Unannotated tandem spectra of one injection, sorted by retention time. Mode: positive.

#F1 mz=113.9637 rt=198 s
96.043:4%
99.003:7%
113.963:100%

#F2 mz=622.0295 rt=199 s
166.086:6%
171.996:2%
190.970:2%
208.863:2%
211.927:2%
212.913:2%
228.910:4%
245.939:2%
269.936:2%
274.928:3%
291.919:2%
293.143:2%
309.943:2%
311.956:2%
316.945:2%
319.221:2%
356.189:2%
393.967:3%
420.704:2%
427.050:2%
458.052:2%
475.994:3%
488.142:2%
509.717:2%
524.708:2%
540.009:14%
558.007:2%
622.027:100%

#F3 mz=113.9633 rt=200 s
90.015:14%
90.947:18%
95.086:12%
100.942:5%
108.958:11%
113.962:100%

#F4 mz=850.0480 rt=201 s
82.945:7%
129.101:8%
150.071:7%
188.116:8%
227.934:6%
248.915:8%
289.091:7%
341.909:11%
434.021:6%
441.429:9%
458.111:7%
552.022:7%
583.970:7%
616.931:7%
630.598:9%
659.987:6%
665.155:8%
695.969:7%
696.997:7%
697.727:7%
755.169:8%
759.531:7%
782.648:8%
808.001:100%
808.397:8%
808.996:21%
810.373:8%
850.046:16%

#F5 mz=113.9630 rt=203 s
90.938:11%
99.005:15%
100.946:22%
108.053:13%
113.964:100%

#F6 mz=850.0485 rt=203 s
90.052:8%
144.062:7%
156.079:8%
173.989:8%
174.875:11%
186.125:9%
197.044:8%
227.920:10%
232.921:12%
251.985:8%
291.107:9%
306.890:9%
443.373:11%
583.697:9%
601.904:10%
616.872:8%
626.954:8%
635.296:7%
675.975:17%
678.973:8%
680.572:11%
692.916:10%
713.968:8%
808.008:100%
809.013:8%
814.126:7%
816.431:9%
850.054:9%

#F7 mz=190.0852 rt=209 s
83.084:2%
84.961:2%
86.929:3%
99.002:4%
117.055:2%
121.964:3%
126.136:3%
130.064:100%
131.064:2%
131.083:5%
142.977:2%
149.134:3%
152.057:3%
155.087:2%
157.999:2%
165.060:3%
166.083:3%
169.030:3%
171.141:3%
172.076:26%
173.083:2%
179.009:3%
190.086:59%

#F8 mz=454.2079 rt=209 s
85.026:11%
86.095:44%
99.042:13%
105.890:13%
112.074:12%
137.086:12%
140.045:11%
159.030:26%
161.955:13%
162.093:12%
165.095:13%
185.929:16%
191.071:18%
193.077:13%
228.041:13%
228.093:14%
247.105:12%
276.158:12%
278.174:100%
279.158:23%
279.183:78%
288.944:18%
379.189:14%
384.069:17%
392.027:14%
392.900:13%
409.997:14%
452.173:16%

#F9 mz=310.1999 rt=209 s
85.031:37%
86.036:9%
87.081:10%
93.072:9%
99.083:11%
117.084:6%
123.024:10%
145.028:9%
149.040:8%
155.014:11%
157.052:13%
164.072:10%
170.072:8%
177.052:9%
213.108:7%
224.047:10%
230.138:5%
233.086:11%
234.049:12%
251.129:9%
253.144:9%
267.077:10%
268.032:9%
269.053:13%
274.066:10%
295.055:8%
308.179:8%
310.201:100%

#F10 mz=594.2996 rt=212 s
86.096:42%
143.121:11%
155.082:10%
184.070:9%
213.084:18%
225.122:12%
226.115:8%
231.098:100%
232.101:15%
238.155:12%
295.157:8%
296.881:7%
310.142:29%
312.163:9%
322.165:9%
355.032:8%
367.235:24%
395.228:19%
409.215:18%
446.200:9%
464.216:41%
465.215:8%
466.245:10%
482.940:8%
535.290:11%
563.284:35%
564.286:17%
591.327:7%

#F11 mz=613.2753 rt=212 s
86.095:10%
166.064:6%
184.076:19%
195.146:6%
208.838:8%
219.112:6%
231.094:23%
265.126:9%
292.098:7%
299.716:7%
307.110:6%
327.926:6%
352.139:7%
362.680:7%
390.216:7%
399.193:6%
400.193:6%
404.171:7%
412.699:17%
413.202:12%
413.706:10%
448.699:28%
449.185:13%
460.193:8%
498.729:6%
501.207:6%
610.361:8%
613.276:100%

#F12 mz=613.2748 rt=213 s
86.097:20%
147.073:12%
206.062:11%
231.093:13%
243.032:11%
255.114:27%
283.110:12%
287.102:15%
310.136:11%
311.138:12%
315.930:12%
340.987:12%
343.661:13%
357.188:20%
362.157:13%
368.103:11%
377.177:11%
380.685:15%
382.150:13%
382.657:23%
405.171:11%
412.705:83%
413.205:11%
430.836:11%
448.687:37%
521.110:12%
606.270:12%
613.274:100%

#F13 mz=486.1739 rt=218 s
118.084:5%
139.111:3%
143.084:3%
153.069:4%
186.987:3%
192.143:4%
241.840:5%
260.190:4%
288.171:6%
297.073:4%
305.204:4%
310.097:6%
310.140:100%
310.247:3%
311.144:16%
312.147:7%
327.110:4%
328.155:7%
332.024:4%
341.109:3%
362.089:5%
363.095:4%
405.139:5%
410.236:4%
437.668:3%
442.994:4%
484.208:6%
486.176:26%

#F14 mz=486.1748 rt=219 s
97.061:8%
121.098:10%
137.056:17%
141.069:8%
183.062:9%
216.928:8%
224.889:13%
234.983:8%
245.045:10%
256.879:8%
269.137:9%
274.095:10%
277.085:10%
289.163:12%
308.914:9%
310.142:100%
311.143:23%
312.145:12%
321.209:9%
327.944:13%
328.170:15%
352.203:11%
352.428:11%
409.049:8%
433.678:11%
440.889:9%
446.205:11%
459.290:9%

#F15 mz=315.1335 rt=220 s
132.083:23%
146.062:49%
150.097:33%
155.004:23%
167.916:26%
181.058:25%
188.071:73%
208.076:26%
210.090:28%
213.100:25%
226.110:24%
227.115:56%
228.125:51%
231.938:41%
237.105:25%
241.118:27%
242.115:35%
255.114:89%
256.104:25%
269.136:31%
272.959:32%
286.134:24%
287.130:62%
289.145:34%
297.123:100%
298.124:45%
309.130:24%
313.166:44%

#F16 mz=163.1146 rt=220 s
79.004:12%
83.088:11%
85.028:10%
89.006:19%
121.100:15%
128.049:18%
139.033:15%
145.103:21%
148.089:13%
161.068:12%
163.115:100%

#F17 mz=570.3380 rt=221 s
104.105:19%
125.000:25%
173.007:7%
173.101:6%
181.057:8%
184.073:100%
186.081:7%
209.022:8%
212.104:10%
218.952:7%
224.818:7%
226.055:6%
266.886:6%
269.053:7%
295.114:8%
354.192:8%
390.999:7%
391.238:14%
439.237:10%
453.246:6%
479.373:7%
505.187:7%
536.479:8%
552.312:7%
553.325:9%
567.255:9%
567.498:8%
570.345:54%

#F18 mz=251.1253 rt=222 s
96.971:6%
98.978:5%
99.041:5%
115.953:3%
166.060:5%
183.035:4%
193.020:5%
206.914:6%
207.149:5%
207.955:5%
209.076:4%
211.982:3%
221.072:4%
239.096:3%
248.941:6%
251.126:100%

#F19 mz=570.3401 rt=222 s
86.099:7%
104.109:12%
125.000:9%
164.932:9%
184.071:68%
205.986:7%
215.021:9%
230.883:7%
234.956:8%
318.163:7%
378.953:7%
401.101:9%
412.215:11%
416.059:7%
425.153:7%
428.063:9%
428.965:9%
431.205:9%
445.161:8%
446.090:7%
471.099:10%
474.733:16%
494.052:9%
497.495:10%
519.008:8%
552.326:26%
566.938:13%
570.340:100%

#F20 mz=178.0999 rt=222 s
88.970:10%
102.931:6%
121.079:6%
123.079:7%
125.001:6%
125.117:8%
127.036:9%
130.994:4%
132.972:6%
136.970:3%
145.029:6%
148.999:6%
151.094:7%
154.999:6%
162.039:9%
178.100:100%

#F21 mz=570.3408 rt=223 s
104.108:18%
124.999:10%
129.078:9%
141.022:6%
178.108:6%
184.073:48%
195.946:6%
231.942:8%
237.938:6%
288.029:7%
288.110:6%
291.093:10%
297.216:7%
305.150:7%
379.102:6%
389.121:9%
389.184:8%
412.130:7%
412.210:12%
416.895:6%
427.132:8%
452.248:12%
460.102:6%
486.188:7%
533.505:8%
552.333:22%
565.258:7%
570.337:100%

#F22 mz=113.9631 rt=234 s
81.054:4%
90.946:13%
113.964:100%

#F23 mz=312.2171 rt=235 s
85.029:16%
133.098:4%
134.978:6%
140.072:6%
144.098:6%
146.051:7%
151.114:6%
152.077:5%
157.048:9%
189.096:6%
196.972:5%
211.027:5%
217.013:4%
226.967:8%
229.179:4%
251.124:7%
253.181:9%
254.147:8%
255.056:6%
255.199:5%
271.272:5%
278.182:4%
294.073:4%
312.218:100%

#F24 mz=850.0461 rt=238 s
120.082:11%
149.010:11%
155.987:14%
183.120:13%
193.081:12%
210.047:12%
212.986:11%
213.069:11%
223.123:13%
232.923:16%
246.912:12%
260.736:11%
271.101:12%
299.927:11%
328.973:14%
346.983:11%
614.442:16%
650.268:12%
681.688:12%
695.975:15%
775.050:16%
807.922:12%
807.992:100%
808.276:11%
808.986:18%
810.004:14%
810.509:12%
847.185:20%

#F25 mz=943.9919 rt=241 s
179.041:7%
181.105:8%
201.118:7%
234.935:5%
252.122:6%
255.210:11%
285.092:6%
321.817:6%
326.174:6%
353.216:8%
448.996:6%
455.268:6%
508.225:6%
517.106:5%
520.176:9%
573.123:6%
615.292:5%
700.368:5%
717.770:6%
723.235:5%
776.854:6%
846.935:8%
847.024:6%
853.263:6%
856.302:7%
875.727:6%
896.084:9%
943.989:100%

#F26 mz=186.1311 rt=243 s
75.011:10%
84.961:18%
86.070:10%
95.083:8%
125.061:8%
125.984:16%
127.094:14%
129.042:9%
139.145:10%
145.019:24%
145.103:9%
149.054:8%
152.024:10%
161.047:10%
161.978:10%
162.002:11%
162.073:10%
162.193:10%
163.114:100%
164.120:18%
165.045:8%
169.153:11%
171.010:18%
176.022:9%
181.014:8%
181.127:12%
183.071:9%
186.133:42%

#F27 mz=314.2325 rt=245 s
82.945:10%
85.026:30%
112.984:8%
134.961:12%
141.127:11%
151.085:15%
152.975:15%
153.114:10%
165.131:9%
174.991:10%
182.092:10%
184.075:9%
197.014:9%
202.108:11%
204.087:9%
213.910:11%
225.046:23%
247.026:10%
249.002:10%
255.108:13%
256.954:12%
285.148:10%
285.223:12%
297.194:12%
299.148:15%
308.887:15%
312.215:13%
314.236:100%

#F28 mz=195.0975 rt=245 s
93.999:31%
95.086:92%
113.951:42%
113.962:63%
128.982:75%
135.050:100%
135.087:63%
135.121:52%
137.095:54%
138.063:35%
144.959:71%
151.000:46%
160.122:67%
166.942:60%
168.141:73%
174.044:71%
178.103:83%
178.986:50%
192.051:94%

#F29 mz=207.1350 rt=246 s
123.081:5%
123.105:6%
125.001:6%
125.988:14%
128.961:5%
129.092:4%
143.994:5%
154.135:5%
158.058:4%
162.008:8%
165.106:4%
169.065:6%
172.919:5%
179.124:6%
180.088:4%
182.122:5%
184.943:4%
187.966:5%
189.013:7%
191.975:5%
201.034:8%
207.135:100%

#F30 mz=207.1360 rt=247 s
116.004:12%
132.964:8%
133.064:13%
137.009:3%
142.019:8%
148.052:8%
149.022:18%
151.150:5%
160.124:10%
164.115:5%
167.068:8%
176.080:7%
183.005:11%
191.065:7%
197.045:8%
207.135:100%

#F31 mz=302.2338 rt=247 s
79.052:22%
85.027:100%
105.072:10%
109.098:14%
129.090:12%
131.033:14%
164.116:11%
178.948:12%
195.033:17%
195.124:10%
201.049:10%
208.092:13%
209.929:16%
211.005:12%
212.010:10%
248.981:9%
255.062:11%
261.107:14%
264.156:12%
277.001:12%
278.853:12%
279.038:12%
279.068:13%
284.174:15%
285.015:11%
290.146:12%
300.206:10%
302.234:90%

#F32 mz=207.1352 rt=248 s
78.961:7%
84.959:3%
125.985:13%
139.037:7%
151.068:2%
165.007:4%
168.119:3%
178.088:7%
184.965:5%
185.997:4%
189.131:6%
190.087:7%
191.072:12%
198.103:4%
203.009:3%
207.138:100%

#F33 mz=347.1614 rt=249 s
115.040:22%
123.011:8%
137.036:10%
138.052:19%
155.085:7%
170.087:10%
174.089:14%
203.111:12%
212.093:8%
213.108:8%
215.117:10%
216.104:17%
217.102:13%
231.112:25%
233.128:21%
269.126:18%
283.154:10%
284.927:7%
285.168:7%
301.172:10%
305.141:8%
315.146:13%
318.910:7%
321.216:10%
327.099:7%
329.129:8%
329.154:13%
347.162:100%

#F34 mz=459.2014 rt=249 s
149.097:6%
164.999:6%
174.049:9%
205.109:9%
207.088:7%
208.088:10%
225.101:7%
226.045:7%
235.117:6%
237.160:6%
240.112:11%
241.128:6%
283.125:10%
283.171:100%
284.170:25%
294.036:7%
295.166:6%
305.153:6%
357.196:7%
376.005:6%
385.099:8%
400.842:7%
416.208:7%
417.167:12%
421.210:7%
438.139:6%
439.143:7%
456.242:7%

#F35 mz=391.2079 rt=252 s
93.072:12%
111.043:12%
124.085:12%
127.071:12%
137.053:12%
146.111:14%
147.080:12%
157.103:12%
175.148:18%
183.967:15%
192.919:13%
199.111:16%
207.137:12%
254.027:15%
258.038:12%
268.988:17%
284.073:16%
291.077:11%
305.030:16%
305.065:12%
311.157:12%
312.925:13%
355.186:21%
355.283:29%
373.185:26%
376.819:14%
389.199:15%
391.203:100%

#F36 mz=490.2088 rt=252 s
112.078:10%
113.022:14%
135.117:10%
142.074:9%
168.055:12%
169.064:59%
170.072:11%
172.045:9%
229.088:87%
230.088:21%
231.101:12%
251.166:9%
253.060:10%
260.038:13%
293.133:10%
297.060:9%
301.135:11%
303.192:12%
307.145:11%
314.176:100%
315.182:42%
317.963:10%
326.076:15%
380.013:11%
413.268:10%
471.304:10%
488.301:52%
490.211:67%

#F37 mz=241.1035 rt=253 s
115.076:9%
128.951:9%
134.926:9%
140.981:12%
147.033:10%
153.010:7%
155.106:9%
159.969:8%
160.055:12%
173.008:11%
194.124:11%
211.097:10%
222.969:12%
241.106:100%

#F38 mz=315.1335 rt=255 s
85.014:28%
86.034:45%
113.961:37%
121.086:47%
139.069:70%
142.945:33%
147.034:49%
164.070:33%
168.980:39%
170.932:28%
184.075:100%
185.134:51%
202.850:38%
203.140:40%
212.082:29%
225.064:38%
230.996:54%
237.105:65%
244.122:52%
253.072:35%
255.120:36%
255.160:63%
267.115:45%
270.117:81%
273.004:35%
283.013:52%
287.135:27%
299.162:36%

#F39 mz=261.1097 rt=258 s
78.046:11%
140.953:6%
141.958:8%
144.942:10%
145.067:7%
149.015:9%
167.025:8%
176.033:7%
176.982:7%
195.993:6%
214.992:7%
218.946:10%
219.025:8%
240.014:8%
241.113:4%
243.199:7%
261.111:100%

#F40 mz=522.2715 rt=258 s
110.082:10%
113.042:11%
116.048:8%
160.916:10%
176.152:9%
177.112:8%
184.073:11%
193.090:10%
216.119:8%
228.968:9%
244.923:10%
247.926:9%
251.022:19%
257.067:10%
281.177:8%
301.931:9%
313.189:11%
328.231:100%
329.235:30%
346.742:9%
347.082:8%
403.232:11%
454.177:11%
498.495:31%
507.497:23%
507.996:12%
516.501:9%
522.268:11%

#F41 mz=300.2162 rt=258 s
80.948:13%
87.048:13%
100.074:15%
107.087:9%
116.963:10%
124.083:12%
128.071:29%
131.002:13%
149.060:12%
173.133:8%
184.979:8%
188.060:11%
188.093:27%
194.010:10%
196.973:11%
200.940:8%
212.143:10%
220.110:19%
221.076:13%
228.183:8%
244.080:15%
255.221:10%
262.865:12%
265.096:12%
282.086:8%
283.208:11%
298.276:12%
300.213:100%

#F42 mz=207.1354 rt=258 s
80.948:9%
104.992:20%
110.104:15%
111.076:14%
115.037:17%
118.069:5%
120.015:17%
120.048:19%
125.081:15%
125.989:19%
131.004:15%
147.084:18%
163.155:18%
167.010:15%
170.025:19%
207.138:100%

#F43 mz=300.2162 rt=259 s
80.948:7%
85.027:8%
99.079:8%
114.049:5%
119.083:7%
121.101:7%
123.036:6%
128.069:68%
129.076:9%
132.908:6%
142.087:6%
169.019:9%
181.129:9%
188.093:29%
190.165:5%
193.002:6%
201.016:5%
201.084:7%
202.105:5%
210.100:10%
215.061:7%
217.071:5%
219.024:7%
237.187:10%
255.220:8%
259.000:7%
283.266:8%
300.219:100%

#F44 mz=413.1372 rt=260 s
91.050:6%
95.083:4%
133.088:4%
142.077:5%
142.938:100%
145.100:9%
149.038:5%
157.101:4%
169.105:6%
183.116:8%
184.113:5%
185.134:5%
189.129:6%
198.136:7%
206.944:4%
213.165:7%
214.164:5%
225.099:5%
239.166:4%
253.204:12%
254.212:8%
255.199:5%
270.859:4%
272.207:11%
279.082:4%
312.152:4%
388.893:5%
413.132:14%

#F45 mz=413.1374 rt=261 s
99.078:5%
133.102:4%
141.069:4%
142.850:4%
142.937:100%
144.936:6%
155.112:4%
159.121:6%
160.948:7%
161.098:4%
171.115:7%
172.117:4%
184.069:4%
197.133:4%
201.037:4%
210.130:4%
213.160:5%
219.090:4%
253.095:4%
253.192:4%
254.200:25%
261.132:4%
271.206:4%
272.210:25%
351.165:4%
352.161:26%
411.212:4%
413.136:20%

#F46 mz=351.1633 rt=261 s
110.106:11%
117.071:13%
117.089:10%
143.086:15%
145.100:14%
149.060:27%
157.097:15%
159.087:16%
177.096:12%
181.098:11%
185.134:10%
197.119:10%
203.183:10%
205.117:13%
210.914:10%
211.147:14%
225.168:16%
226.165:11%
235.164:22%
253.197:100%
254.196:39%
269.191:13%
300.042:10%
315.206:10%
316.201:11%
317.212:10%
331.183:13%
348.780:11%

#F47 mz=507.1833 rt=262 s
135.045:11%
136.926:27%
141.070:9%
142.939:11%
172.945:16%
174.066:9%
211.932:23%
234.945:13%
272.216:14%
311.147:9%
327.160:10%
333.004:13%
344.140:13%
407.118:13%
423.095:21%
425.134:17%
427.149:10%
428.249:14%
441.098:21%
443.142:100%
444.140:29%
465.125:20%
482.131:19%
484.172:36%
485.171:11%
486.025:10%
491.340:10%
502.183:16%

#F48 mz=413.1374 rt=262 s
81.073:5%
87.045:8%
112.050:6%
130.076:7%
135.119:11%
137.035:6%
142.937:100%
147.117:4%
155.081:6%
161.134:4%
163.110:6%
173.118:5%
181.086:6%
183.113:4%
197.955:4%
198.129:5%
217.164:4%
253.197:27%
254.199:29%
271.209:4%
272.210:10%
286.074:6%
287.203:5%
351.164:5%
352.164:11%
353.154:5%
380.677:5%
413.131:19%

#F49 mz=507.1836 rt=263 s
131.967:14%
136.918:12%
136.999:12%
154.929:20%
160.947:12%
212.953:13%
213.967:14%
224.943:12%
229.083:12%
229.937:18%
253.074:13%
320.189:13%
326.131:21%
332.183:19%
343.132:43%
344.141:23%
407.095:21%
423.087:19%
426.131:13%
443.140:100%
446.136:13%
466.151:22%
484.127:29%
484.182:22%
485.165:11%
487.124:11%
493.267:12%
502.179:22%

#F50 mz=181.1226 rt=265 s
93.071:8%
110.961:7%
113.962:9%
122.062:5%
123.042:15%
123.079:7%
123.121:4%
125.057:4%
131.000:4%
135.088:7%
135.118:12%
137.131:7%
139.022:7%
140.052:8%
141.961:7%
156.134:5%
159.969:31%
160.009:5%
163.073:7%
168.129:9%
181.121:100%

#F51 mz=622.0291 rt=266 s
104.105:3%
167.016:3%
174.969:4%
184.072:7%
207.092:4%
212.918:4%
221.939:5%
227.130:3%
229.926:4%
245.936:9%
248.917:9%
267.938:3%
287.948:3%
290.921:5%
309.944:5%
311.948:5%
329.951:3%
331.960:12%
332.938:3%
379.188:4%
448.304:4%
528.909:3%
531.134:3%
537.190:4%
540.004:13%
548.926:3%
558.025:4%
622.029:100%

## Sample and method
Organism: Homo sapiens
Mass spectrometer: maXis 4G
Preparation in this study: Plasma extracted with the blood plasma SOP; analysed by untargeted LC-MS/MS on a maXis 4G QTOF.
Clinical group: healthy
Material: blood plasma
Project: Nobel twin study blood plasma
Tags: blood, serum, twins, NAFLD, Cirrhosis
Repository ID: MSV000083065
